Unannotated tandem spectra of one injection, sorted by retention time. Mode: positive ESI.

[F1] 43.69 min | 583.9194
229.7428 / 140, 243.2398 / 53, 251.7582 / 94, 295.7656 / 84, 339.3894 / 54, 354.8179 / 85, 398.7134 / 61, 414.9602 / 61, 450.2838 / 180, 450.9736 / 71, 459.0705 / 1000, 460.0937 / 59, 539.9210 / 64, 562.1636 / 105.

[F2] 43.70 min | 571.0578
251.8109 / 200, 273.8511 / 147, 319.9518 / 168, 341.9682 / 291, 357.3241 / 121, 363.9782 / 163, 385.7586 / 132, 450.5480 / 305, 459.0324 / 1000, 525.1151 / 133, 527.2044 / 191, 549.0778 / 205, 562.1592 / 285, 563.1455 / 134.

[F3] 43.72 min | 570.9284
133.0388 / 136, 177.1687 / 136, 221.2722 / 165, 229.7547 / 179, 251.7212 / 173, 313.2936 / 115, 319.9382 / 132, 341.9703 / 309, 357.2988 / 132, 363.9985 / 154, 450.2852 / 252, 458.9816 / 1000, 527.1802 / 228, 548.9034 / 170.

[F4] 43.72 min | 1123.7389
265.2270 / 353, 309.2726 / 1000, 311.3001 / 362, 357.1960 / 958, 397.1869 / 437, 441.4527 / 342, 485.1381 / 471, 530.3187 / 329, 617.5629 / 403, 753.5565 / 369, 899.7202 / 301, 992.6545 / 368, 1035.8726 / 323, 1080.0492 / 284.

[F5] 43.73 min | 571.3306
221.2206 / 330, 229.7850 / 267, 273.7614 / 245, 319.9459 / 225, 341.9578 / 457, 363.9792 / 290, 450.4777 / 449, 458.8386 / 1000, 459.5237 / 550, 525.0988 / 223, 527.2652 / 271, 549.1155 / 279, 562.1758 / 498, 563.3111 / 216.

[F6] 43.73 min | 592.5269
251.8364 / 37, 273.7580 / 50, 339.3985 / 28, 355.0636 / 31, 376.8277 / 31, 399.0000 / 47, 450.4670 / 41, 458.8938 / 219, 459.6961 / 138, 540.2716 / 38, 575.7421 / 51, 583.1987 / 180, 584.1722 / 1000, 585.1363 / 83.

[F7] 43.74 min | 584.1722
133.0974 / 52, 177.1485 / 39, 243.2392 / 73, 250.7759 / 38, 251.7824 / 129, 265.2338 / 35, 273.8770 / 108, 353.2341 / 46, 376.9148 / 46, 383.1486 / 42, 459.0159 / 1000, 539.9875 / 37, 562.0899 / 61, 564.3836 / 43.

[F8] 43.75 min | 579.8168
251.8376 / 36, 273.9171 / 35, 295.7496 / 32, 342.0776 / 43, 363.6831 / 28, 385.9388 / 41, 459.1819 / 236, 527.1940 / 25, 549.3151 / 29, 561.1477 / 35, 562.3494 / 26, 563.2001 / 26, 570.9348 / 1000, 571.6223 / 592.

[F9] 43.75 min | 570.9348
177.1229 / 128, 221.2411 / 158, 229.7796 / 217, 251.7988 / 245, 273.8407 / 194, 313.3525 / 133, 319.8194 / 154, 341.8974 / 247, 357.3840 / 128, 363.9403 / 151, 450.5473 / 381, 458.9885 / 1000, 526.9346 / 104, 549.0753 / 171.

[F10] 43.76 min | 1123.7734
265.1696 / 501, 309.2415 / 764, 353.3030 / 494, 357.3808 / 769, 397.3160 / 516, 441.4644 / 437, 485.3403 / 644, 617.6630 / 541, 899.6752 / 1000, 903.7109 / 508, 948.6685 / 547, 1035.8022 / 687, 1079.8918 / 598, 1080.7880 / 443.

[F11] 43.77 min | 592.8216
133.0739 / 19, 221.2382 / 23, 229.7639 / 24, 251.8458 / 29, 273.7375 / 41, 309.3426 / 21, 377.0480 / 19, 450.5344 / 28, 459.0608 / 209, 460.0902 / 25, 575.7092 / 34, 582.8694 / 99, 584.1360 / 1000, 585.1922 / 134.

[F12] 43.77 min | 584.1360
133.0363 / 59, 199.2054 / 68, 221.2267 / 154, 243.2559 / 48, 265.2337 / 82, 355.0483 / 102, 376.8096 / 66, 383.2374 / 71, 450.2801 / 265, 451.0368 / 51, 459.0146 / 1000, 459.9931 / 79, 540.1091 / 135, 562.1678 / 122.

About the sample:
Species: Natrarchaeobius haloalkaliphilus
Instrument: LTQ XL
Run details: material: archaeal biomass lipid extract; setting: hypersaline lake isolate
Study: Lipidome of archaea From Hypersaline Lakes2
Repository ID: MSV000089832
